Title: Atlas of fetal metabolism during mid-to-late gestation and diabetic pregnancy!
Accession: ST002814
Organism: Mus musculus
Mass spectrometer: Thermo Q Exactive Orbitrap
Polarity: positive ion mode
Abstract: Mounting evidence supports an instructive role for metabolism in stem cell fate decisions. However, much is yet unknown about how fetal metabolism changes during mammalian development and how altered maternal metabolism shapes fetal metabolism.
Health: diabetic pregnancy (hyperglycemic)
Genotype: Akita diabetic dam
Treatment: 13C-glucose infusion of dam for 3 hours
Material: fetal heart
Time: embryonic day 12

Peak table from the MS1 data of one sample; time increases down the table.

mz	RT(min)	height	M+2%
198.9224	19.09	5.2e4	-
232.0397	19.09	4.5e4	-
460.7686	19.09	4.4e4	-
744.6622	19.09	2.2e4	59
290.0037	19.09	1.3e4	-
928.6011	19.09	1.3e4	-
806.6627	19.09	1.1e4	-
694.6823	19.09	1.0e4	-
782.6169	19.09	9.9e3	-
676.7053	19.09	9.4e3	-
846.6173	19.09	8.8e3	-
683.6931	19.09	8.8e3	-
653.6929	19.09	8.4e3	-
866.5982	19.09	7.6e3	-
356.7768	19.09	7.6e3	-
661.6803	19.09	7.4e3	-
808.6621	19.09	7.3e3	-
200.9205	19.09	7.3e3	-
664.6813	19.09	7.3e3	-
603.7150	19.09	6.8e3	-
798.5909	19.09	6.1e3	-
350.0060	19.09	6.0e3	-
622.7248	19.15	4.5e4	-
844.6188	19.15	1.4e4	-
626.7253	19.15	9.5e3	-
726.6826	19.15	9.3e3	-
822.6363	19.15	9.3e3	-
725.6834	19.15	8.8e3	-
634.7145	19.15	8.2e3	-
250.0368	19.15	8.2e3	-
279.0922	19.15	7.9e3	-
641.7020	19.15	7.9e3	-
733.6701	19.15	6.3e3	-
594.7280	19.15	6.3e3	-
764.6362	19.15	5.8e3	-
944.5749	19.20	8.8e3	-
734.6689	19.20	6.8e3	-
560.7247	19.26	2.1e4	42
722.6798	19.26	1.5e4	-
250.0055	19.26	9.3e3	-
684.6921	19.26	8.6e3	-
633.7155	19.26	8.5e3	-
724.6793	19.26	7.8e3	-
682.6617	19.26	7.5e3	-
602.7146	19.26	7.0e3	-
662.6783	19.32	1.5e4	-
946.5725	19.32	7.1e3	-
702.6702	19.32	7.1e3	-
642.7000	19.32	7.0e3	-
151.0863	19.32	5.8e3	-
522.7690	19.38	2.9e4	-
540.7409	19.38	1.1e4	-
860.5921	19.38	8.2e3	-
592.7243	19.38	5.3e3	-
591.7236	19.38	4.9e3	-
200.2007	19.38	4.6e3	-
660.6803	19.43	2.7e4	-
624.7229	19.43	2.1e4	-
316.7843	19.43	1.8e4	-
351.1303	19.43	9.0e3	-
598.6801	19.43	8.1e3	-
498.7245	19.43	7.8e3	-
133.0970	19.43	5.5e3	-
181.1218	19.43	5.2e3	-
584.6817	19.43	5.0e3	-
414.7432	19.50	1.5e4	-
576.6983	19.50	1.1e4	-
762.6348	19.50	1.0e4	-
250.0639	19.50	8.5e3	-
678.6520	19.50	6.5e3	-
578.6963	19.50	6.1e3	-
416.7406	19.50	6.1e3	-
376.7865	19.55	6.7e4	-
314.7863	19.55	4.9e4	-
476.7426	19.55	3.1e4	-
378.7844	19.55	2.4e4	-
538.7429	19.55	2.3e4	-
760.6362	19.55	1.6e4	-
640.6971	19.55	1.5e4	-
478.7410	19.55	1.3e4	-
440.7848	19.55	1.2e4	-
676.6540	19.55	1.0e4	-
370.7528	19.55	7.8e3	-
250.0096	19.55	7.3e3	-
536.6682	19.55	6.0e3	-
838.6096	19.55	5.9e3	-
740.6519	19.55	5.8e3	-
776.6094	19.55	5.6e3	-
438.7867	19.60	3.6e4	-
638.6983	19.60	2.7e4	-
336.8094	19.60	1.9e4	-
234.8649	19.60	1.5e4	-
212.1081	19.60	1.5e4	-
738.6530	19.60	9.9e3	-
292.8292	19.60	6.6e3	-
198.0066	19.60	6.3e3	-
568.7096	19.60	5.4e3	-
440.7469	19.60	4.7e3	-
206.1386	19.60	4.3e3	-
254.8643	19.66	2.6e4	-
212.0542	19.66	1.6e4	-
332.7877	19.66	1.4e4	-
372.7774	19.66	1.1e4	-
418.7546	19.66	1.1e4	-
236.8627	19.66	7.6e3	-
252.8405	19.66	6.5e3	-
280.8434	19.66	6.1e3	-
256.8620	19.66	5.8e3	-
356.8028	19.72	1.4e4	-
290.8312	19.72	1.3e4	-
216.9088	19.72	1.1e4	-
402.7812	19.72	9.7e3	-
454.7238	19.72	9.1e3	-
376.8015	19.72	8.1e3	-
184.0728	19.72	7.9e3	-
387.9621	19.72	7.7e3	-
520.6931	19.72	7.2e3	-
228.8848	19.72	6.9e3	-
154.9176	19.72	6.6e3	-
156.9804	19.72	5.8e3	-
250.8067	19.72	4.8e3	-
118.0819	19.72	4.6e3	-
250.8426	19.78	3.0e4	-
172.9190	19.78	2.8e4	-
152.9198	19.78	2.6e4	-
320.8358	19.78	1.8e4	-
212.8515	19.78	1.2e4	-
438.7497	19.78	1.2e4	-
282.8799	19.78	1.0e4	-
157.9792	19.78	8.6e3	-
235.9024	19.78	8.0e3	-
260.8981	19.78	7.2e3	-
250.8963	19.78	6.9e3	-
212.0700	19.78	6.3e3	-
276.8553	19.78	6.3e3	-
194.8765	19.83	3.1e4	-
238.8905	19.83	2.9e4	-
316.8143	19.83	1.9e4	-
274.8575	19.83	1.8e4	-
174.8956	19.83	1.4e4	-
371.9882	19.83	9.3e3	-
212.9113	19.83	8.3e3	-
360.8276	19.83	8.1e3	-
422.7749	19.83	7.7e3	-
332.8411	19.83	6.6e3	-
344.8545	19.83	5.4e3	-
209.0684	19.89	6.3e4	-
234.8693	19.89	3.2e4	-
218.8909	19.89	2.9e4	-
153.9574	19.89	2.1e4	-
137.9800	19.89	2.1e4	-
142.0263	19.89	1.8e4	-
328.8649	19.89	1.8e4	-
300.8404	19.89	1.8e4	-
258.8835	19.89	1.6e4	-
200.9350	19.89	1.4e4	-
196.8778	19.89	1.2e4	-
220.8892	19.89	8.7e3	-
316.8673	19.89	8.1e3	-
304.8617	19.89	7.7e3	-
406.8010	19.89	7.4e3	-
574.8033	19.89	5.9e3	-
218.0417	19.89	5.6e3	-
461.1371	19.89	5.3e3	-
101.0712	19.89	5.3e3	-
212.9404	19.89	5.2e3	-
108.0809	19.89	5.0e3	-
175.1074	19.89	4.4e3	-
178.9026	19.95	2.7e4	-
219.9289	19.95	1.7e4	-
244.9245	19.95	1.0e4	-
211.9569	19.95	9.5e3	-
516.8417	19.95	7.9e3	-
112.9313	19.95	7.3e3	-
182.9486	19.95	7.3e3	-
350.8469	19.95	7.2e3	-
394.8445	19.95	6.0e3	-
277.1983	19.95	4.9e3	-
371.9785	19.95	4.7e3	-
128.0817	19.95	4.6e3	-
184.9196	20.00	6.6e4	-
156.9451	20.00	3.3e4	-
272.0321	20.00	2.6e4	-
222.9167	20.00	2.4e4	-
136.9460	20.00	2.1e4	-
250.8909	20.00	1.9e4	-
228.0061	20.00	1.3e4	-
500.8682	20.00	1.1e4	-
234.9221	20.00	1.1e4	-
196.9376	20.00	8.9e3	-
356.0142	20.00	8.4e3	-
312.0246	20.00	7.4e3	-
278.9117	20.00	7.2e3	-
204.9151	20.00	7.1e3	-
235.9562	20.00	7.0e3	-
378.8710	20.00	6.6e3	-
89.0713	20.00	6.5e3	-
290.9091	20.00	6.1e3	-
152.9234	20.00	5.9e3	-
300.8937	20.00	5.2e3	-
